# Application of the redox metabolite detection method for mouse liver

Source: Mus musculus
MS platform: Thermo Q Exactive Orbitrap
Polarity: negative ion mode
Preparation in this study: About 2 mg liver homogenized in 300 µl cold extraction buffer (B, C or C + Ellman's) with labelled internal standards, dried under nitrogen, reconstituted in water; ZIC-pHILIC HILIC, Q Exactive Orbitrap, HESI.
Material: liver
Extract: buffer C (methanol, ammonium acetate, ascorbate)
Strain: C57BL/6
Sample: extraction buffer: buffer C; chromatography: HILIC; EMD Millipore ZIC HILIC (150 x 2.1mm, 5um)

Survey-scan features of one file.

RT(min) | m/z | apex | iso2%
6.12 | 255.032 | 2.2e4 | -
6.12 | 225.150 | 2.0e4 | -
6.12 | 357.126 | 2.0e4 | -
6.14 | 340.071 | 4.8e4 | -
6.14 | 556.327 | 2.7e4 | -
6.14 | 145.014 | 1.5e5 | -
6.14 | 361.089 | 1.5e5 | -
6.14 | 173.540 | 7.3e4 | -
6.14 | 364.052 | 7.1e4 | -
6.14 | 127.051 | 4.8e4 | -
6.14 | 208.986 | 4.6e4 | -
6.14 | 107.050 | 3.7e4 | -
6.14 | 411.141 | 3.5e4 | -
6.14 | 189.077 | 3.3e4 | -
6.14 | 249.171 | 2.6e4 | -
6.14 | 100.040 | 2.4e4 | -
6.14 | 311.296 | 2.3e4 | -
6.14 | 125.900 | 2.2e4 | -
6.14 | 200.020 | 2.1e4 | -
6.17 | 154.058 | 5.3e4 | -
6.17 | 169.098 | 4.0e4 | -
6.17 | 188.069 | 2.6e4 | -
6.17 | 173.118 | 2.3e4 | -
6.17 | 255.019 | 2.2e4 | -
6.17 | 94.984 | 2.1e4 | -
6.19 | 144.030 | 9.5e4 | -
6.19 | 145.062 | 5.4e4 | -
6.19 | 202.109 | 4.8e4 | -
6.19 | 126.020 | 4.3e4 | -
6.19 | 336.057 | 3.9e4 | -
6.22 | 184.961 | 1.5e5 | -
6.22 | 209.054 | 9.3e4 | -
6.22 | 225.065 | 8.5e4 | -
6.22 | 169.062 | 5.0e4 | -
6.22 | 125.072 | 4.2e4 | -
6.22 | 199.000 | 3.3e4 | -
6.22 | 371.066 | 2.9e4 | -
6.22 | 127.004 | 2.6e4 | -
6.22 | 265.057 | 2.4e4 | -
6.22 | 151.001 | 2.2e4 | -
6.22 | 149.010 | 2.1e4 | -
6.22 | 131.024 | 2.1e4 | -
6.22 | 362.093 | 2.0e4 | -
6.24 | 96.977 | 1.1e5 | -
6.24 | 166.023 | 3.7e4 | -
6.24 | 86.025 | 2.6e4 | -
6.24 | 283.256 | 2.3e4 | -
6.27 | 517.211 | 3.0e4 | -
6.27 | 199.134 | 2.6e4 | -
6.27 | 276.932 | 2.5e4 | -
6.29 | 249.047 | 2.7e4 | -
6.29 | 317.019 | 1.1e5 | -
6.29 | 338.073 | 8.9e4 | -
6.29 | 228.993 | 7.9e4 | -
6.29 | 194.991 | 6.8e4 | -
6.29 | 159.078 | 3.2e4 | -
6.29 | 211.134 | 2.6e4 | -
6.29 | 201.077 | 2.4e4 | -
6.29 | 140.035 | 2.3e4 | -
6.32 | 190.044 | 3.2e4 | -
6.32 | 148.033 | 3.0e4 | -
6.32 | 93.019 | 3.0e4 | -
6.32 | 213.150 | 2.5e4 | -
6.32 | 366.105 | 2.5e4 | -
6.32 | 163.077 | 2.2e4 | -
6.32 | 74.025 | 2.2e4 | -
6.34 | 119.035 | 1.7e5 | -
6.34 | 161.009 | 1.2e5 | -
6.34 | 162.960 | 3.9e4 | -
6.34 | 154.015 | 3.8e4 | -
6.34 | 142.015 | 3.3e4 | -
6.34 | 236.174 | 2.2e4 | -
6.37 | 173.057 | 6.8e4 | -
6.37 | 152.981 | 5.2e4 | -
6.37 | 457.175 | 3.2e4 | -
6.37 | 165.997 | 2.6e4 | -
6.39 | 72.993 | 2.6e4 | -
6.39 | 321.211 | 2.1e4 | -
6.39 | 353.037 | 2.0e4 | -
6.42 | 154.051 | 4.5e4 | -
6.42 | 130.051 | 3.4e4 | -
6.42 | 207.012 | 2.7e4 | -
6.42 | 194.940 | 2.2e4 | -
6.42 | 192.973 | 2.1e4 | -
6.44 | 96.977 | 9.4e4 | -
6.44 | 134.047 | 5.0e4 | -
6.44 | 109.041 | 3.5e4 | -
6.44 | 153.092 | 3.2e4 | -
6.44 | 295.140 | 2.9e4 | -
6.44 | 837.159 | 2.4e4 | -
6.47 | 136.040 | 1.1e5 | -
6.47 | 298.914 | 2.9e4 | -
6.47 | 244.985 | 2.5e4 | -
6.47 | 193.072 | 2.4e4 | -
6.47 | 84.991 | 2.2e4 | -
6.49 | 216.099 | 9.1e4 | -
6.49 | 185.022 | 7.6e4 | -
6.49 | 418.073 | 5.7e4 | -
6.49 | 334.896 | 3.1e4 | -
6.49 | 465.304 | 2.4e4 | -
